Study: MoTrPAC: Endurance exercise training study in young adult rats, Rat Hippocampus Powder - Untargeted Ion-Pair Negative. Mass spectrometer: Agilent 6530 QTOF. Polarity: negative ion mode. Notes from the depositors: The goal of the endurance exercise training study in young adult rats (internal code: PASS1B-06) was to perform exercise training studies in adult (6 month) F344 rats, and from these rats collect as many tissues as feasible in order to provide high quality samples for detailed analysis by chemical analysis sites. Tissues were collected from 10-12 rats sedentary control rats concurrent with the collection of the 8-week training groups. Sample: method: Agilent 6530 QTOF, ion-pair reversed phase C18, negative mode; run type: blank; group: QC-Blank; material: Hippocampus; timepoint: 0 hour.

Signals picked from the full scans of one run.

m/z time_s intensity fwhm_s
485.279 877 1.3e3 15
546.280 877 1.3e3 11
648.100 877 1.1e3 10
323.168 877 9.7e2 5
1131.034 877 9.5e2 9
936.017 877 7.8e2 12
642.156 877 7.1e2 8
903.020 877 6.8e2 5
1046.039 878 1.5e3 12
512.307 878 1.3e3 20
545.283 878 1.3e3 21
1128.031 878 1.2e3 18
1026.038 878 1.1e3 11
1149.437 878 1.1e3 7
960.017 878 1.1e3 6
957.022 878 9.6e2 10
1111.041 878 9.0e2 12
1035.021 878 7.4e2 11
950.024 878 7.1e2 10
353.201 879 1.6e3 6
374.163 879 1.6e3 7
554.453 879 1.6e3 7
1122.045 879 1.2e3 6
574.312 879 1.1e3 19
1008.029 879 1.1e3 18
314.167 879 1.1e3 12
631.306 879 1.1e3 8
1085.019 879 9.6e2 15
1146.035 879 9.5e2 20
469.286 879 8.3e2 11
609.331 879 8.3e2 6
1105.014 879 7.6e2 12
1065.463 879 7.2e2 6
959.024 879 7.2e2 13
1053.015 879 6.9e2 13
565.332 880 1.5e3 26
551.322 880 1.4e3 25
1198.043 880 1.4e3 16
787.611 880 1.3e3 20
560.153 880 1.2e3 13
495.336 880 1.1e3 11
1185.046 880 1.1e3 4
990.026 880 1.0e3 11
974.020 880 9.5e2 18
632.280 881 1.7e3 24
1154.033 881 1.2e3 7
558.292 881 1.1e3 6
980.509 881 8.0e2 6
397.226 882 1.4e3 6
1050.016 882 1.3e3 5
1034.006 882 1.3e3 13
1117.241 882 1.2e3 13
1099.036 882 8.6e2 7
1159.022 882 7.9e2 9
465.305 882 7.7e2 12
1169.196 882 6.9e2 8
556.288 883 1.5e3 24
1122.032 883 1.1e3 11
1086.011 883 9.8e2 9
472.337 883 8.8e2 15
966.011 883 7.6e2 12
1157.023 883 7.3e2 6
588.321 883 7.1e2 18
1162.022 884 1.6e3 15
491.321 884 1.5e3 34
729.591 884 1.1e3 15
441.253 884 1.0e3 7
910.997 884 8.5e2 10
1063.006 884 7.0e2 10
1117.030 884 6.9e2 20
948.005 884 6.4e2 11
1165.021 884 6.0e2 6
115.920 885 1.1e3 24
595.994 885 1.1e3 22
557.281 885 9.2e2 20
1080.022 885 9.2e2 12
1102.017 885 8.2e2 13
986.006 885 8.1e2 8
669.626 885 7.0e2 49
1089.014 885 6.4e2 8
870.568 885 5.5e2 16
1044.018 886 1.4e3 12
568.351 886 1.3e3 27
1092.024 886 1.3e3 8
551.030 886 8.0e2 10
894.945 886 7.3e2 4
1009.019 886 7.0e2 7
812.003 886 6.5e2 7
100.934 886 5.9e2 10
659.343 887 1.6e3 14
728.647 887 1.2e3 39
653.299 887 1.1e3 8
555.302 887 1.1e3 38
1148.042 887 1.0e3 10
1084.227 887 8.6e2 20
869.066 887 5.8e2 9
474.978 888 1.5e3 13
914.273 888 1.3e3 17
498.305 888 9.8e2 6
413.328 888 9.3e2 20
998.028 888 8.3e2 5
633.278 888 8.0e2 7
1154.017 888 7.7e2 13
554.459 888 7.7e2 9
893.007 888 7.2e2 7
1176.999 888 6.9e2 10
1159.038 888 6.7e2 7
807.623 888 6.1e2 7
1060.019 888 5.7e2 6
1090.987 889 1.4e3 14
999.252 889 1.2e3 11
618.297 889 1.0e3 20
587.370 889 1.0e3 12
1084.018 889 9.8e2 15
1140.033 889 9.7e2 14
1152.017 889 8.6e2 11
568.317 889 8.3e2 13
1046.284 889 6.3e2 13
1133.003 889 6.3e2 13
1110.021 889 6.3e2 8
957.001 889 6.1e2 9
465.310 889 6.1e2 9
1093.010 889 5.6e2 11
838.571 889 5.5e2 14
492.165 890 1.7e3 10
554.006 890 1.7e3 16
667.098 890 1.3e3 11
845.315 890 1.1e3 8
744.320 890 9.5e2 19
388.180 890 9.0e2 12
1134.032 890 8.3e2 4
1068.012 890 8.1e2 8
1100.244 890 6.9e2 8
868.565 891 1.5e3 59
558.298 891 1.3e3 18
495.300 891 1.3e3 17
656.170 891 1.0e3 7
574.171 891 9.4e2 11
415.354 891 9.2e2 10
577.142 891 9.1e2 12
891.999 891 9.1e2 30
337.185 891 8.3e2 7
562.360 891 5.8e2 9
574.316 891 5.6e2 6
495.332 892 1.5e3 30
1091.995 892 1.4e3 10
677.998 892 8.9e2 33
1024.002 892 8.4e2 21
662.119 892 7.9e2 7
954.036 892 7.7e2 19
552.370 892 7.6e2 28
1169.210 892 7.1e2 7
1075.196 892 6.0e2 5
1197.022 892 5.9e2 10
695.308 892 5.8e2 9
1006.009 893 1.7e3 29
759.338 893 1.5e3 9
1131.258 893 1.1e3 17
852.585 893 1.1e3 8
492.322 893 8.7e2 17
467.310 894 1.2e3 15
621.392 894 1.2e3 12
542.303 894 1.2e3 23
435.210 894 1.1e3 7
1128.339 894 1.0e3 12
1122.020 894 7.7e2 13
842.303 894 7.5e2 4
955.975 894 6.7e2 35
1106.509 894 6.6e2 6
508.311 894 6.6e2 8
1183.223 895 1.8e3 11
412.163 895 1.6e3 12
472.340 895 8.2e2 9
571.195 895 8.2e2 10
1170.827 895 7.1e2 10
524.280 896 1.3e3 12
806.621 896 1.2e3 65
1075.981 896 9.4e2 5
1132.007 896 7.9e2 12
978.006 896 7.1e2 8
1140.013 896 6.2e2 12
1118.024 896 6.2e2 7
884.612 896 5.4e2 8
1085.850 897 1.1e3 11
866.591 897 9.4e2 8
629.321 897 8.4e2 12
1182.010 897 7.1e2 8
783.085 898 8.9e2 24
637.060 898 6.4e2 10
626.348 898 6.3e2 4
543.311 899 9.8e2 6
670.236 899 7.1e2 4
1082.721 899 6.9e2 17
860.253 899 6.5e2 4
630.516 899 6.4e2 24
636.010 900 9.4e2 52
516.967 900 6.7e2 22
690.298 901 7.9e2 7
772.350 901 5.9e2 8
1176.162 902 1.2e3 8
1091.187 902 1.1e3 9
646.232 902 8.3e2 5
510.326 902 7.9e2 16
572.316 903 1.5e3 20
1006.209 903 1.3e3 9
995.974 903 9.4e2 19
660.344 903 8.5e2 32
663.325 903 7.7e2 10
851.067 903 7.5e2 11
858.531 903 6.5e2 5
585.459 904 8.4e2 10
644.342 904 7.6e2 16
896.979 904 7.2e2 34
618.304 904 7.1e2 7
695.313 905 1.4e3 6
698.283 905 1.1e3 5
307.195 905 1.1e3 6
402.297 905 9.3e2 48
593.018 905 8.8e2 4
349.205 905 7.3e2 6
633.035 905 6.0e2 9
475.328 906 1.7e3 15
632.283 906 9.4e2 9
422.204 906 9.0e2 8
492.326 906 8.5e2 16
463.325 906 7.8e2 25
641.959 906 7.5e2 21
1123.999 906 7.3e2 19
752.282 906 7.2e2 14
559.956 906 7.0e2 20
531.410 906 5.7e2 10
1188.009 906 5.6e2 8
727.017 906 5.5e2 6
495.301 907 1.5e3 34
389.999 907 1.3e3 8
556.309 907 9.5e2 7
631.334 907 8.7e2 14
382.129 907 8.6e2 7
566.502 907 7.6e2 4
834.535 907 5.7e2 18
543.304 907 5.5e2 11
559.322 908 8.2e2 7
511.018 908 7.7e2 30
644.355 908 7.4e2 10
1068.189 908 7.4e2 6
969.720 908 6.2e2 27
569.316 908 6.2e2 7
790.586 909 1.1e3 39
115.921 909 7.7e2 21
869.277 909 7.6e2 6
551.032 910 1.4e3 18
1088.977 910 7.9e2 17
492.320 910 6.7e2 22
1054.694 910 5.9e2 23
741.039 910 5.6e2 9
601.944 910 5.6e2 8
598.970 911 1.2e3 8
579.354 911 8.4e2 9
552.086 911 6.4e2 15
680.972 912 7.9e2 11
477.954 912 7.8e2 29
729.594 912 7.2e2 14
1033.988 912 6.7e2 26
1139.679 912 5.9e2 16
131.944 912 5.4e2 9
469.286 913 1.4e3 10
910.995 913 9.8e2 6
1167.697 913 9.8e2 23
476.327 913 8.8e2 14
507.364 913 7.3e2 10
760.428 914 1.3e3 7
1075.966 914 1.1e3 31
692.309 914 9.8e2 13
498.314 914 9.5e2 24
638.984 914 9.3e2 11
687.383 914 8.5e2 6
697.432 914 7.8e2 5
1173.961 914 7.7e2 6
1032.227 914 7.3e2 5
865.590 914 6.1e2 8
884.744 914 5.9e2 15
527.335 914 5.5e2 9
604.364 915 1.6e3 6
387.027 915 1.3e3 15
618.299 915 1.1e3 13
566.501 915 9.2e2 5
826.019 915 9.1e2 20
596.345 915 7.8e2 17
834.044 915 7.2e2 15
100.934 915 7.2e2 23
513.314 915 6.6e2 7
452.279 916 1.5e3 5
555.299 917 1.2e3 10
141.018 917 1.1e3 9
616.320 917 6.7e2 39
800.355 917 5.9e2 7
569.319 917 5.5e2 13
1023.487 918 1.6e3 13
309.204 918 1.1e3 6
905.492 918 1.1e3 8
1075.448 918 8.9e2 10
723.536 918 8.7e2 6
630.518 918 8.6e2 9
792.484 918 8.4e2 5
1159.427 918 8.4e2 10
1066.414 918 7.4e2 8
562.933 918 6.7e2 13
809.279 919 1.7e3 7
806.304 919 1.7e3 8
227.202 919 1.5e3 7
1049.680 919 1.4e3 5
820.517 919 1.3e3 9
967.421 919 8.2e2 12
718.406 919 7.1e2 10
888.310 919 7.0e2 9
976.458 919 6.5e2 8
1061.436 919 6.2e2 5
982.439 919 5.9e2 6
806.503 920 1.6e3 7
351.221 920 1.1e3 6
1108.464 920 1.1e3 9
891.282 920 9.0e2 7
540.335 920 8.6e2 14
989.465 920 8.3e2 15
1193.441 920 8.3e2 12
321.211 920 8.2e2 6
938.506 920 7.4e2 6
790.595 920 7.2e2 8
1064.210 920 7.0e2 7
1024.488 921 1.0e3 8
1074.448 921 6.1e2 6
568.316 922 1.1e3 20
894.254 922 1.1e3 8
529.475 922 7.4e2 18
678.267 922 5.6e2 13
148.971 923 1.0e3 10
722.329 923 9.3e2 9
641.328 923 7.7e2 7
478.296 924 1.3e3 7
1078.669 924 1.3e3 8
1163.649 924 1.0e3 7
981.438 924 8.6e2 12
1160.426 924 8.3e2 10
665.342 925 1.8e3 8
662.365 925 1.4e3 8
381.247 925 8.6e2 18
750.315 925 5.8e2 6
1178.178 926 1.5e3 13
546.282 926 7.2e2 7
507.355 926 6.6e2 6
395.249 926 6.6e2 4
669.628 927 8.8e2 35
1088.973 927 8.5e2 13
511.018 927 7.8e2 13
389.999 927 7.2e2 10
417.224 927 6.6e2 5
618.298 927 6.5e2 9
846.531 927 5.6e2 6
335.223 928 8.9e2 6
570.522 928 5.8e2 8
805.626 929 7.3e2 18
572.309 929 6.4e2 11
954.047 929 6.1e2 9
834.045 929 5.8e2 11
420.199 930 7.0e2 10
1004.010 930 5.9e2 11
338.195 931 1.1e3 13
835.050 931 1.1e3 96
599.319 931 9.4e2 11
742.804 931 5.8e2 7
335.219 932 1.0e3 6
637.064 932 9.3e2 11
680.974 932 9.1e2 6
100.934 932 7.0e2 14
995.976 933 1.2e3 6
529.431 933 9.4e2 7
555.293 933 7.3e2 11
424.390 933 7.3e2 4
527.463 933 5.5e2 7
813.191 934 1.6e3 6
728.216 934 1.6e3 7
898.169 934 1.4e3 6
983.142 934 1.3e3 7
1068.125 934 1.2e3 7
541.327 935 1.1e3 7
524.299 935 1.0e3 12
538.351 935 7.9e2 11
141.017 935 6.9e2 17
742.813 935 6.6e2 5
526.457 936 1.2e3 17
472.266 936 7.8e2 5
554.301 936 7.6e2 14
746.611 936 5.7e2 14
807.015 936 5.5e2 13
568.355 937 1.0e3 37
520.313 937 8.9e2 15
683.947 937 7.4e2 12
598.970 937 6.2e2 14
474.979 938 1.4e3 11
491.330 938 1.0e3 18
